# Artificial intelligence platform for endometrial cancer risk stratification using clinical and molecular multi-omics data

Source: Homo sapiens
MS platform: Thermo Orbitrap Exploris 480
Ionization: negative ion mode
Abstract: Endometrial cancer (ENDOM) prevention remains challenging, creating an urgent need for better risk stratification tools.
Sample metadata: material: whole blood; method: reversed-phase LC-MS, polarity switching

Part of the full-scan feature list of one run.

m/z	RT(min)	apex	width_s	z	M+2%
485.385	9.43	2.4e6	3	-	-
536.359	9.43	1.6e6	5	-	-
200.859	9.43	1.4e6	3	-	-
267.153	9.43	1.1e6	3	-	-
834.527	9.43	8.6e5	9	-	-
156.981	9.44	3.4e6	94	-	-
158.893	9.44	1.9e6	70	-	-
118.927	9.44	1.5e6	9	-	-
325.172	9.44	1.4e6	7	-	-
200.940	9.44	8.8e5	12	-	-
403.358	9.45	6.4e6	6	1	-
117.929	9.45	4.9e6	7	-	-
483.369	9.45	3.5e6	5	-	-
94.981	9.45	2.9e6	6	-	-
479.374	9.45	2.5e6	5	-	-
414.268	9.45	2.0e6	3	-	-
520.305	9.45	1.9e6	3	-	-
810.529	9.45	1.9e6	12	-	-
309.174	9.45	1.8e6	13	-	-
180.034	9.45	1.7e6	7	-	-
421.227	9.45	1.3e6	8	-	-
797.533	9.45	1.3e6	6	-	-
367.231	9.45	1.1e6	9	-	-
477.358	9.45	1.1e6	5	-	-
562.418	9.45	9.7e5	15	-	-
167.002	9.46	5.6e6	32	-	-
96.960	9.46	5.5e6	22	-	-
492.377	9.46	5.4e6	4	-	-
459.327	9.46	5.1e6	3	1	-
394.333	9.46	3.3e6	3	-	-
548.440	9.46	2.5e6	6	-	-
693.471	9.46	2.2e6	5	-	-
114.934	9.46	2.2e6	15	-	-
431.352	9.46	2.2e6	4	-	-
429.337	9.46	1.7e6	7	-	-
1038.807	9.46	1.5e6	7	-	-
183.012	9.46	1.4e6	6	-	-
137.987	9.46	1.4e6	7	-	-
95.976	9.46	1.2e6	7	-	-
425.363	9.46	1.1e6	4	-	-
